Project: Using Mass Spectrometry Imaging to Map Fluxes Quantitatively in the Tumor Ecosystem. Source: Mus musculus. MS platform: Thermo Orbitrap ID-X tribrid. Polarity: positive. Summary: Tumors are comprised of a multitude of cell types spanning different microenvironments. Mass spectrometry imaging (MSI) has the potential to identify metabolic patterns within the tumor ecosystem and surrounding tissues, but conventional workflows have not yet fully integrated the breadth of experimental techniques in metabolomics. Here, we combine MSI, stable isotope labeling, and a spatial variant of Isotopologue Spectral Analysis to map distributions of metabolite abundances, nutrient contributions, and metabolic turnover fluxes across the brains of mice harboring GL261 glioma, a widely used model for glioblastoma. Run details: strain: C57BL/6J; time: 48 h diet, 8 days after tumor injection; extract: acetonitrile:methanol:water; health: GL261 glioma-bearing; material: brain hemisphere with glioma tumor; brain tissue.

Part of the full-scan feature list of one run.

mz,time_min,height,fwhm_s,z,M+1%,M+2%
356.218,4.91,9.5e3,8,-,-,-
226.180,4.91,8.0e3,23,-,-,-
194.082,4.91,7.4e3,11,-,-,-
217.154,4.91,6.4e3,8,-,-,-
214.099,4.91,5.8e3,13,-,-,-
192.123,4.94,8.2e3,11,-,-,-
230.113,4.94,8.1e3,9,-,-,-
247.129,4.94,5.5e3,25,-,-,-
78.009,4.94,4.5e3,13,-,-,-
163.053,4.97,2.8e4,11,-,-,-
72.071,4.97,2.3e4,13,-,-,-
371.157,4.97,4.5e3,9,-,-,-
130.159,5.00,2.0e4,47,-,-,-
106.053,5.00,9.0e3,13,-,-,-
791.182,5.00,8.1e3,11,-,-,-
74.096,5.00,7.0e3,11,-,-,-
117.067,5.03,2.8e4,11,-,-,-
786.165,5.03,2.4e4,9,-,-,-
240.109,5.03,1.0e4,9,-,-,-
368.106,5.03,9.1e3,9,-,-,-
792.184,5.03,8.4e3,9,-,-,-
116.057,5.03,7.5e3,9,-,-,-
378.905,5.03,6.6e3,19,-,-,-
116.039,5.03,6.1e3,11,-,-,-
116.077,5.03,5.2e3,15,-,-,-
220.022,5.03,4.2e3,13,-,-,-
98.060,5.03,4.1e3,28,-,-,-
74.078,5.07,2.4e4,9,-,-,-
221.017,5.07,2.0e4,15,-,-,-
194.048,5.07,1.7e4,13,-,-,-
216.123,5.07,5.8e3,13,-,-,-
141.999,5.07,5.7e3,9,-,-,-
80.037,5.07,5.3e3,30,-,-,-
222.148,5.07,4.9e3,19,-,-,-
73.075,5.10,8.1e4,11,-,-,-
74.079,5.10,7.7e4,13,-,-,-
152.056,5.10,4.6e4,9,-,-,-
231.134,5.10,4.1e4,13,-,-,-
138.053,5.10,2.0e4,11,-,-,-
98.984,5.10,1.8e4,8,-,-,-
88.112,5.10,1.8e4,11,-,-,-
203.086,5.10,1.4e4,21,-,-,-
731.240,5.10,1.1e4,9,-,-,-
456.883,5.10,9.6e3,23,-,-,-
116.082,5.10,8.0e3,9,-,-,-
362.121,5.10,7.4e3,9,-,-,-
116.059,5.10,5.8e3,15,-,-,-
219.019,5.13,3.8e4,15,-,-,-
80.049,5.13,3.6e4,17,-,-,-
327.159,5.13,2.8e4,17,-,-,-
83.060,5.13,9.6e3,19,-,-,-
107.060,5.13,5.4e3,34,-,-,-
214.099,5.13,5.3e3,9,-,-,-
151.096,5.13,4.5e3,11,-,-,-
253.078,5.16,6.0e4,11,-,-,-
153.060,5.16,3.8e4,8,-,-,-
105.045,5.16,3.7e4,32,-,-,-
250.068,5.16,3.6e4,11,1,29,-
247.058,5.16,2.7e4,11,-,-,-
146.081,5.16,2.4e4,6,-,-,-
368.141,5.16,2.0e4,9,-,-,-
138.091,5.16,1.7e4,8,-,-,-
275.060,5.16,1.6e4,11,-,-,-
272.050,5.16,1.6e4,9,-,-,-
252.074,5.16,1.5e4,8,-,-,-
132.056,5.16,1.1e4,8,-,-,-
269.039,5.16,1.1e4,11,-,-,-
176.031,5.16,1.1e4,8,-,-,-
116.079,5.16,6.1e3,15,-,-,-
86.096,5.16,4.7e3,13,-,-,-
206.130,5.19,6.3e4,8,-,-,-
98.984,5.19,4.4e4,9,-,-,-
204.123,5.19,2.2e4,8,-,-,-
103.956,5.19,1.2e4,11,-,-,-
292.126,5.19,1.2e4,9,-,-,-
176.971,5.19,9.7e3,24,-,-,-
233.177,5.19,8.7e3,8,-,-,-
312.101,5.19,7.3e3,8,-,-,-
289.116,5.22,6.8e4,11,-,-,-
146.081,5.22,6.3e4,8,-,-,-
200.237,5.22,5.0e4,21,1,15,-
231.170,5.22,4.7e4,11,-,-,-
155.067,5.22,4.0e4,8,-,-,-
100.076,5.22,2.7e4,8,-,-,-
290.119,5.22,2.7e4,11,-,-,-
306.081,5.22,2.6e4,13,-,-,-
288.112,5.22,2.2e4,13,-,-,-
276.139,5.22,2.2e4,9,-,-,-
291.122,5.22,2.1e4,11,-,-,-
190.144,5.22,1.9e4,11,-,-,-
311.098,5.22,1.7e4,9,-,-,-
202.180,5.22,1.6e4,17,-,-,-
393.831,5.22,1.6e4,17,-,-,-
287.109,5.22,1.4e4,9,-,-,-
204.026,5.22,1.2e4,8,-,-,-
201.016,5.22,9.3e3,8,-,-,-
128.071,5.22,8.9e3,8,-,-,-
93.045,5.22,8.7e3,11,-,-,-
105.954,5.22,7.2e3,17,-,-,-
174.033,5.25,2.2e4,8,-,-,-
229.155,5.25,1.8e4,11,-,-,-
156.070,5.25,1.6e4,9,-,-,-
293.267,5.25,8.1e3,11,-,-,-
97.076,5.25,7.8e3,8,-,-,-
152.071,5.25,7.3e3,15,-,-,-
126.103,5.29,1.8e4,8,-,-,-
95.060,5.29,1.8e4,11,-,-,-
143.082,5.29,8.8e3,8,-,-,-
266.142,5.32,2.1e4,9,-,-,-
189.123,5.35,5.5e4,13,-,-,-
191.130,5.35,5.4e4,9,-,-,-
292.264,5.35,3.7e4,28,-,-,-
103.038,5.38,2.9e4,11,-,-,-
247.165,5.38,2.6e4,11,-,-,-
161.496,5.38,1.8e4,8,-,-,-
121.065,5.41,3.8e4,9,-,-,-
88.112,5.41,2.7e4,22,-,-,-
162.731,5.41,2.6e4,11,-,-,-
121.966,5.44,8.5e4,26,-,-,-
162.099,5.44,7.1e4,7,-,-,-
393.329,5.44,6.2e4,17,-,-,-
349.118,5.44,5.7e4,11,-,-,-
355.138,5.44,5.7e4,13,-,-,-
162.125,5.44,5.6e4,13,-,-,-
85.028,5.44,5.1e4,13,-,-,-
102.090,5.44,4.0e4,17,-,-,-
118.064,5.44,4.0e4,15,-,-,-
123.964,5.44,3.9e4,17,-,-,-
162.089,5.44,3.8e4,15,-,-,-
119.048,5.44,3.6e4,13,-,-,-
356.141,5.44,3.5e4,9,-,-,-
363.155,5.44,3.3e4,7,-,-,-
103.054,5.44,2.3e4,15,-,-,-
132.102,5.44,2.3e4,20,-,-,-
260.058,5.44,1.8e4,13,-,-,-
352.128,5.47,8.3e4,17,-,-,-
292.103,5.47,5.1e4,11,-,-,-
166.053,5.47,4.6e4,5,-,-,-
101.060,5.47,4.2e4,7,-,-,-
103.955,5.47,3.1e4,11,-,-,-
116.143,5.47,2.4e4,32,-,-,-
277.102,5.50,3.5e4,11,-,-,-
350.121,5.50,3.5e4,15,-,-,-
112.050,5.50,3.0e4,20,-,-,-
190.107,5.50,3.0e4,26,-,-,-
335.105,5.50,3.0e4,15,-,-,-
313.123,5.50,2.4e4,11,-,-,-
295.113,5.50,2.1e4,11,-,-,-
332.095,5.53,8.2e4,13,-,-,-
123.964,5.53,7.1e4,13,-,-,-
310.113,5.53,6.4e4,13,-,-,-
146.978,5.53,6.4e4,20,-,-,-
93.040,5.53,2.7e4,30,-,-,-
144.102,5.53,2.0e4,5,-,-,-
340.980,5.53,1.6e4,9,-,-,-
145.133,5.53,1.3e4,11,-,-,-
95.060,5.53,1.2e4,11,-,-,-
306.306,5.53,1.2e4,33,-,-,-
234.077,5.56,5.9e4,37,-,-,-
268.104,5.56,5.4e4,26,-,-,-
136.062,5.56,3.8e4,22,-,-,-
380.972,5.56,2.7e4,11,-,-,-
103.956,5.56,2.7e4,11,-,-,-
148.060,5.56,2.6e4,7,-,-,-
138.091,5.56,2.3e4,24,-,-,-
149.027,5.56,2.3e4,7,-,-,-
202.180,5.56,2.0e4,48,-,-,-
88.112,5.56,2.0e4,7,-,-,-
86.060,5.56,1.6e4,11,-,-,-
376.017,5.56,1.3e4,9,-,-,-
210.899,5.56,1.3e4,7,-,-,-
106.052,5.56,1.1e4,11,-,-,-
211.085,5.56,1.1e4,9,-,-,-
194.066,5.56,1.1e4,7,-,-,-
188.070,5.56,9.9e3,9,-,-,-
74.096,5.56,8.0e3,13,-,-,-
86.096,5.56,7.6e3,9,-,-,-
131.118,5.56,7.4e3,11,-,-,-
375.053,5.56,5.5e3,7,-,-,-
393.040,5.59,2.7e4,9,-,-,-
205.068,5.59,2.2e4,11,-,-,-
100.075,5.59,2.0e4,9,-,-,-
395.106,5.59,1.7e4,7,-,-,-
158.154,5.59,1.6e4,9,-,-,-
132.065,5.59,1.6e4,13,-,-,-
261.058,5.59,1.6e4,11,-,-,-
166.108,5.59,1.5e4,9,-,-,-
203.085,5.59,1.4e4,11,-,-,-
177.039,5.59,1.2e4,7,-,-,-
219.995,5.59,9.8e3,11,-,-,-
471.017,5.59,9.7e3,9,-,-,-
318.025,5.59,9.0e3,5,-,-,-
263.002,5.59,7.3e3,9,-,-,-
162.009,5.59,6.9e3,11,-,-,-
163.133,5.59,6.8e3,13,-,-,-
296.043,5.59,5.9e3,7,-,-,-
127.073,5.62,4.5e4,11,-,-,-
208.078,5.62,2.6e4,9,-,-,-
210.085,5.62,2.3e4,11,-,-,-
308.091,5.62,2.0e4,28,-,-,-
209.082,5.62,1.4e4,9,-,-,-
315.062,5.62,1.4e4,9,-,-,-
90.091,5.62,1.4e4,24,-,-,-
207.075,5.62,1.2e4,7,-,-,-
156.102,5.62,1.2e4,9,-,-,-
206.072,5.62,1.2e4,9,-,-,-
152.057,5.62,1.1e4,9,-,-,-
248.152,5.62,9.7e3,7,-,-,-
217.154,5.62,8.0e3,9,-,-,-
458.950,5.62,7.9e3,9,-,-,-
193.100,5.62,6.0e3,9,-,-,-
231.097,5.62,5.9e3,9,-,-,-
666.586,5.62,5.8e3,17,-,-,-
293.080,5.62,5.2e3,7,-,-,-
126.066,5.62,4.1e3,15,-,-,-
75.010,5.62,3.9e3,19,-,-,-
239.139,5.65,3.3e4,35,-,-,-
304.294,5.65,3.1e4,11,-,-,-
148.060,5.65,2.1e4,17,-,-,-
221.003,5.65,1.7e4,9,-,-,-
130.050,5.65,1.3e4,21,-,-,-
286.119,5.65,1.2e4,13,-,-,-
290.100,5.65,1.2e4,11,-,-,-
112.076,5.65,1.2e4,7,-,-,-
246.145,5.65,1.1e4,9,-,-,-
72.081,5.65,9.8e3,15,-,-,-
283.110,5.65,9.2e3,13,1,31,-
88.076,5.65,8.9e3,9,-,-,-
189.123,5.65,8.6e3,17,-,-,-
616.177,5.65,6.1e3,23,-,-,-
129.102,5.65,5.2e3,11,-,-,-
242.284,5.65,2.4e3,19,-,-,-
294.148,5.68,2.9e4,9,-,-,-
293.145,5.68,2.5e4,11,-,-,-
175.105,5.68,2.4e4,11,-,-,-
93.040,5.68,2.2e4,23,-,-,-
292.141,5.68,1.7e4,11,-,-,-
277.089,5.68,1.6e4,13,-,-,-
114.091,5.68,1.5e4,26,-,-,-
296.155,5.68,1.3e4,9,-,-,-
120.066,5.68,1.1e4,9,-,-,-
290.135,5.68,1.1e4,9,-,-,-
172.206,5.68,1.0e4,13,-,-,-
291.138,5.68,8.5e3,11,-,-,-
297.158,5.68,8.2e3,9,-,-,-
365.174,5.68,7.8e3,11,-,-,-
86.096,5.68,7.5e3,11,-,-,-
291.069,5.68,6.9e3,15,-,-,-
197.090,5.68,6.8e3,8,-,-,-
269.098,5.68,5.3e3,8,-,-,-
194.104,5.68,4.8e3,9,-,-,-
202.227,5.68,4.6e3,7,-,-,-
133.069,5.68,3.2e3,8,-,-,-
231.125,5.68,3.1e3,11,-,-,-
233.104,5.68,2.9e3,11,-,-,-
229.118,5.72,5.4e4,35,-,-,-
265.085,5.72,3.2e4,11,-,-,-
105.045,5.72,3.1e4,30,-,-,-
267.092,5.72,3.0e4,11,-,-,-
117.066,5.72,3.0e4,10,1,14,-
295.152,5.72,2.7e4,9,-,-,-
86.060,5.72,1.7e4,17,-,-,-
268.095,5.72,1.6e4,9,-,-,-
180.066,5.72,1.4e4,13,-,-,-
198.076,5.72,1.3e4,13,-,-,-
266.089,5.72,1.2e4,9,-,-,-
119.073,5.72,9.3e3,8,-,-,-
84.081,5.72,7.8e3,19,-,-,-
245.113,5.72,7.4e3,26,-,-,-
130.086,5.72,7.3e3,15,-,-,-
311.101,5.72,6.2e3,23,-,-,-
239.083,5.72,6.0e3,11,-,-,-
579.112,5.72,5.6e3,10,-,-,-
212.088,5.72,5.6e3,8,-,-,-
265.080,5.72,5.1e3,17,-,-,-
574.095,5.72,4.7e3,8,-,-,-
213.037,5.72,4.4e3,9,-,-,-
547.915,5.72,4.4e3,12,-,-,-
124.039,5.72,4.0e3,19,-,-,-
237.076,5.72,3.9e3,9,-,-,-
314.111,5.72,3.6e3,19,-,-,-
359.156,5.72,2.8e3,10,-,-,-
259.045,5.75,1.2e4,11,-,-,-
217.068,5.75,9.6e3,8,-,-,-
240.087,5.75,8.7e3,19,-,-,-
391.961,5.75,6.2e3,13,-,-,-
108.068,5.75,3.9e3,19,-,-,-
423.183,5.75,3.3e3,13,-,-,-
299.110,5.75,2.9e3,12,-,-,-
93.034,5.75,2.6e3,12,-,-,-
213.073,5.78,1.6e4,19,-,-,-
132.102,5.78,1.2e4,23,-,-,-
286.140,5.78,1.2e4,17,-,-,-
247.129,5.78,8.6e3,10,-,-,-
83.060,5.78,8.3e3,13,-,-,-
369.126,5.78,8.3e3,10,-,-,-
236.938,5.78,7.7e3,19,-,-,-
474.894,5.78,7.2e3,13,-,-,-
88.076,5.78,6.7e3,11,-,-,-
368.122,5.78,6.5e3,12,-,-,-
451.927,5.78,5.0e3,11,-,-,-
365.112,5.78,4.9e3,8,-,-,-
109.076,5.78,4.4e3,19,-,-,-
367.119,5.78,4.4e3,8,-,-,-
128.953,5.78,4.0e3,8,-,-,-
90.055,5.81,4.5e4,11,-,-,-
114.066,5.81,4.5e4,21,-,-,-
104.037,5.81,3.1e4,26,1,9,-
269.094,5.81,1.5e4,13,-,-,-
95.060,5.81,1.2e4,13,-,-,-
469.938,5.81,1.0e4,15,-,-,-
145.134,5.81,1.0e4,17,-,-,-
370.129,5.81,9.5e3,10,-,-,-
133.063,5.81,8.0e3,24,-,-,-
266.084,5.81,6.5e3,12,-,-,-
418.172,5.81,6.1e3,10,-,-,-
267.087,5.81,6.0e3,17,-,-,-
420.179,5.81,5.0e3,8,-,-,-
193.120,5.81,4.5e3,13,-,-,-
552.871,5.81,4.1e3,10,-,-,-
214.253,5.81,3.8e3,21,-,-,-
417.168,5.81,3.5e3,8,-,-,-
152.107,5.81,3.2e3,10,-,-,-
112.087,5.81,2.8e3,15,-,-,-
166.072,5.81,2.6e3,13,-,-,-
271.101,5.84,4.2e4,15,-,-,-
168.077,5.84,2.2e4,8,-,-,-
270.097,5.84,1.4e4,15,-,-,-
406.132,5.84,1.2e4,10,-,-,-
268.091,5.84,1.1e4,15,-,-,-
123.100,5.84,7.2e3,17,-,-,-
89.060,5.84,6.6e3,15,-,-,-
208.053,5.84,4.7e3,10,-,-,-
156.077,5.84,2.8e3,15,-,-,-
389.142,5.88,7.8e4,11,-,-,-
102.054,5.88,4.6e4,8,-,-,-
304.294,5.88,4.3e4,17,-,-,-
74.059,5.88,4.1e4,8,-,-,-
332.325,5.88,3.1e4,21,-,-,-
126.066,5.88,1.7e4,13,-,-,-
596.217,5.88,9.4e3,10,-,-,-
603.240,5.88,8.9e3,10,1,48,-
392.144,5.88,8.6e3,10,-,-,-
385.121,5.88,8.4e3,10,-,-,-
412.152,5.88,6.9e3,10,-,-,-
222.097,5.88,5.7e3,11,-,-,-
204.087,5.88,5.5e3,19,-,-,-
191.113,5.88,5.0e3,8,-,-,-
390.170,5.88,3.4e3,8,-,-,-
388.139,5.91,6.3e4,11,-,-,-
394.159,5.91,5.5e4,11,1,36,20
172.206,5.91,3.8e4,17,-,-,-
233.113,5.91,3.6e4,10,-,-,-
238.130,5.91,2.6e4,11,-,-,-
103.058,5.91,1.8e4,9,-,-,-
236.123,5.91,1.8e4,9,-,-,-
210.062,5.91,1.3e4,9,-,-,-
206.048,5.91,1.3e4,9,-,-,-
601.234,5.91,1.2e4,8,-,-,-
208.055,5.91,1.2e4,9,-,-,-
298.957,5.91,1.0e4,13,-,-,-
602.237,5.91,9.6e3,11,-,-,-
86.096,5.91,9.1e3,11,-,-,-
235.120,5.91,8.6e3,11,-,-,-
226.180,5.91,8.3e3,26,-,-,-
131.118,5.91,7.3e3,19,-,-,-
125.071,5.91,6.6e3,11,-,-,-
384.150,5.91,6.1e3,10,-,-,-
269.107,5.91,4.1e3,13,-,-,-
142.086,5.91,2.7e3,8,-,-,-
148.004,5.94,5.5e4,7,-,-,-
773.077,5.94,3.6e4,7,-,-,-
102.127,5.94,3.4e4,33,-,-,-
398.033,5.94,3.0e4,13,-,-,-
237.127,5.94,2.2e4,11,-,-,-
252.144,5.94,2.0e4,11,-,-,-
84.044,5.94,1.9e4,8,-,-,-
170.058,5.94,1.8e4,13,-,-,-
158.154,5.94,1.5e4,9,-,-,-
209.058,5.94,1.2e4,7,-,-,-
72.081,5.94,1.2e4,9,-,-,-
163.116,5.94,1.1e4,9,-,-,-
106.053,5.94,9.4e3,21,-,-,-
274.187,5.94,7.8e3,10,-,-,-
98.060,5.94,7.2e3,11,-,-,-
241.155,5.94,6.2e3,28,-,-,-
246.181,5.94,4.9e3,10,-,-,-
194.084,5.97,4.3e4,13,-,-,-
123.055,5.97,3.9e4,33,-,-,-
523.048,5.97,2.9e4,13,-,-,-
559.158,6.00,8.6e4,9,1,24,19
245.080,6.00,8.6e4,13,-,-,-
620.124,6.00,6.4e4,13,-,-,-
426.048,6.00,4.8e4,11,-,-,-
214.091,6.00,4.6e4,15,1,7,-
174.087,6.00,4.6e4,9,-,-,-
566.182,6.00,3.9e4,9,-,-,-
431.065,6.00,3.3e4,11,-,-,-
137.065,6.00,3.2e4,9,-,-,-
116.143,6.00,3.1e4,56,-,-,-
